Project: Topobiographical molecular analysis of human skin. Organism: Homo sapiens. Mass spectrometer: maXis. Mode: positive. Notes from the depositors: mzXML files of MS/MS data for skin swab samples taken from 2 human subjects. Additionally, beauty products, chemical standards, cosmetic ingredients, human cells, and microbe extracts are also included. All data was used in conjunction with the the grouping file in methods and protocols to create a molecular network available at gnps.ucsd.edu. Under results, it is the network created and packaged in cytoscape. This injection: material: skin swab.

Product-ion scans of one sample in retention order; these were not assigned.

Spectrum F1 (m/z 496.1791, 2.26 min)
185.079:100 227.088:36 281.100:34 209.079:26 167.071:20 317.123:20 166.066:16 299.110:16 133.048:14 347.132:14 125.056:13 97.025:13 197.080:12 150.074:12 153.051:11 282.104:11 251.085:9 182.056:8

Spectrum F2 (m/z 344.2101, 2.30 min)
163.073:100 105.032:62 164.075:26 106.034:7 179.032:7 327.200:7 311.156:6 219.050:6 165.081:6 196.070:6 299.065:5 303.184:5 206.129:5 280.044:5 133.086:5 177.115:5 82.939:4 173.141:4

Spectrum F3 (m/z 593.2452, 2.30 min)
251.123:100 365.134:27 337.100:23 366.136:17 360.087:11 489.085:10 305.115:10 435.087:9 277.114:9 299.932:9 363.009:9 281.093:8 378.037:8 421.163:8 281.132:8 575.334:8 585.171:8 142.996:8

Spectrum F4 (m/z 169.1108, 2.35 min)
152.105:100 128.104:16 107.083:10 149.962:8 153.105:7 124.110:6 112.072:6 123.086:6 99.043:6 129.019:6 150.061:5 113.962:5 127.053:5 128.969:5 141.959:5 110.099:5 151.073:5 111.005:5

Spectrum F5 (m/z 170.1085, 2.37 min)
152.105:100 153.107:14 124.110:5 134.096:5

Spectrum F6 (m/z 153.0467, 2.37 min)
125.059:100 137.057:30 93.030:22 126.062:19 151.037:16 143.055:14 107.085:14 113.057:12 134.097:11 112.092:11 130.014:10 119.044:9 129.035:9 131.037:9 139.053:9 124.959:9 132.024:9 110.034:8

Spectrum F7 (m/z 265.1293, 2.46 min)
193.083:100 129.067:79 172.084:61 175.074:59 120.091:52 218.071:50 187.111:48 111.044:47 229.122:47 251.083:47 173.097:43 211.109:42 227.075:42 115.051:41 189.091:41 175.109:40 207.097:39 147.073:38

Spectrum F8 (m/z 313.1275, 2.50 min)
149.058:100 105.031:24 150.062:16 277.114:10 177.086:6 295.132:5 220.040:4 249.095:4 267.064:4 126.929:4 151.039:4

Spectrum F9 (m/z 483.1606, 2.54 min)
137.058:100 315.119:71 297.111:49 122.031:26 327.115:21 159.085:19 138.060:18 145.066:18 315.206:18 141.112:17 199.075:16 107.013:16 481.216:16 135.038:15 177.051:15 225.112:15 265.089:15 357.113:15

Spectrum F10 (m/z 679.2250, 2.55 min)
365.134:100 337.103:55 366.136:30 338.107:15 339.113:6

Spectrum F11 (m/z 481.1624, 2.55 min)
137.058:100 315.120:81 297.110:26 285.108:20 122.034:16 138.064:16 451.171:16 327.121:13 337.096:13 167.068:12 221.058:11 265.086:11 433.166:11 151.038:10 205.058:10 316.125:10 463.172:10 194.067:9

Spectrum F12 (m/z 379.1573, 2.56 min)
250.098:100 275.102:96 193.086:92 98.972:88 123.080:88 377.195:88 100.084:85 303.070:85 339.035:85 362.112:85 197.015:81 111.075:73 172.112:73 320.114:73 195.121:58

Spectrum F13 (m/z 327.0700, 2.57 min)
175.037:100 147.043:56 325.157:54 205.047:34 217.047:29 177.052:27 325.198:25 123.040:23 285.281:22 176.040:19 226.177:19 163.036:18 203.036:18 309.072:17 143.084:14 91.057:13 95.081:13 183.061:13

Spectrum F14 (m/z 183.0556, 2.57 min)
123.042:100 155.069:66 140.044:43 95.048:20 124.045:14 125.022:10 141.049:8 181.050:8 97.965:7 135.112:6 97.026:5 165.019:5 168.101:5 117.033:5 121.026:5 122.985:5 169.043:5 107.012:5

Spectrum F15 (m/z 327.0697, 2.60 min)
175.038:100 147.041:29 123.041:23 238.042:20 285.273:20 176.041:18 325.201:18 163.038:16 309.073:14 325.164:13 200.084:12 187.040:12 204.053:12 227.046:12 161.011:11 166.055:11 325.127:11 181.052:10

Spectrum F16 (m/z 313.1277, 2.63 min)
149.057:100 105.032:48 150.060:14 165.065:13 211.076:12 177.090:12 277.119:12 237.086:11 151.038:10 272.052:9 274.068:8 155.059:7 251.112:7 279.123:7 195.088:7 206.067:7 204.084:6 219.050:6

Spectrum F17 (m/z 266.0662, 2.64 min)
205.084:100 190.058:65 235.097:59 207.096:55 173.056:48 195.046:39 249.105:39 249.151:38 217.082:32 203.106:30 107.043:24 118.042:24 196.078:24 248.093:24 99.044:23 117.070:23 184.058:23 145.066:22

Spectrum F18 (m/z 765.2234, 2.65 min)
265.106:100 266.105:79 419.155:66 291.104:60 165.065:55 207.097:55 603.201:55 151.039:53 235.039:53 306.144:53 351.107:53 381.229:53 604.200:53 155.073:51 205.084:51 207.077:51 506.115:51 591.161:51

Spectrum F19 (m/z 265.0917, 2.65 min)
249.111:100 128.060:56 207.095:55 173.060:43 205.085:40 115.052:39 250.111:30 223.040:27 257.076:26 205.125:25 231.101:25 143.043:23 195.113:22 221.144:22 103.060:21 116.063:21 163.147:21 171.045:21

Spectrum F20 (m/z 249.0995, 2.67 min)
187.074:100 159.078:75 231.099:71 115.053:57 128.061:56 219.099:54 221.116:48 141.066:45 171.079:45 189.090:41 129.069:39 157.065:39 131.084:37 204.075:35 217.084:33 173.055:30 161.053:28 172.050:23

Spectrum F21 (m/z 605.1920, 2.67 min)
365.137:100 265.135:60 602.213:58 602.716:45 337.094:44 267.152:36 187.069:35 221.119:33 250.113:33 267.117:32 268.159:28 268.123:26 293.133:26 295.137:26 347.137:25 444.108:25 219.097:24 232.070:24

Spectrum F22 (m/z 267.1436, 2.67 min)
249.110:100 250.115:17 115.052:10 187.072:8 144.055:8 128.062:7 159.080:7 116.060:7 127.053:6 161.091:6 157.060:6 219.100:5 249.145:5 221.112:5 265.137:5 204.080:5 216.078:4 119.084:4

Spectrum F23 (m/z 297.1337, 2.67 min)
279.134:100 211.074:39 257.246:32 267.088:29 177.090:29 280.141:29 295.151:26 237.088:23 225.086:22 212.075:21 183.136:17 258.079:15 226.096:14 213.093:14 115.050:13 241.086:13 128.061:12 295.111:12

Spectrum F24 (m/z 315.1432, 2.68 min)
279.136:100 149.058:86 105.031:41 280.139:33 211.073:25 297.148:18 241.084:15 107.047:14 225.087:13 313.158:13 150.062:12 237.088:10 253.124:9 117.067:8 295.131:7 223.069:7 115.052:7 155.063:7

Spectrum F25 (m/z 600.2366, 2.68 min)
249.111:100 267.119:28 365.131:14 159.077:13 216.074:10 199.073:9 251.128:9 204.074:8 198.060:8 268.127:8 255.113:7 221.135:7 250.114:7 187.071:6 405.199:6 423.062:6 171.073:6 175.068:6

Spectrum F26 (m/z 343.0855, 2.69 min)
163.074:100 105.032:46 181.045:14 164.076:11 97.066:5 106.035:4 133.095:4 297.115:4 328.072:4 340.182:4

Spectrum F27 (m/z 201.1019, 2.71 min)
111.042:100 129.053:100 183.101:23 155.108:18 101.058:17 137.092:17 184.128:17 102.061:15 199.129:13 119.050:9 122.074:9 138.070:9 177.978:9 185.009:9 152.060:8 156.102:8 158.954:8 139.983:8

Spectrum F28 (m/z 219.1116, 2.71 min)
201.110:100 129.053:76 111.042:71 101.058:60 202.112:26 183.099:20 165.092:10 215.020:10 105.032:9 130.055:9 147.063:8 112.046:8 131.087:8 102.062:7 116.060:7 184.105:5 109.104:5 153.067:5

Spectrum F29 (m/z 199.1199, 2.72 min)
111.045:100 101.058:89 107.085:38 129.056:32 132.836:28 172.137:26 153.091:23 96.965:22 116.973:22 157.047:22 156.041:21 111.115:20 113.956:20 128.142:20 132.946:20 172.055:20 175.067:20 140.051:19

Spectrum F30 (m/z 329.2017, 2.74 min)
149.057:100 175.118:17 158.091:12 327.209:12 155.107:10 211.074:10 267.212:9 312.193:7 137.056:7 295.129:6 277.118:6 291.109:6 195.099:6 109.067:5 199.070:5 230.142:5 241.097:5 139.050:5
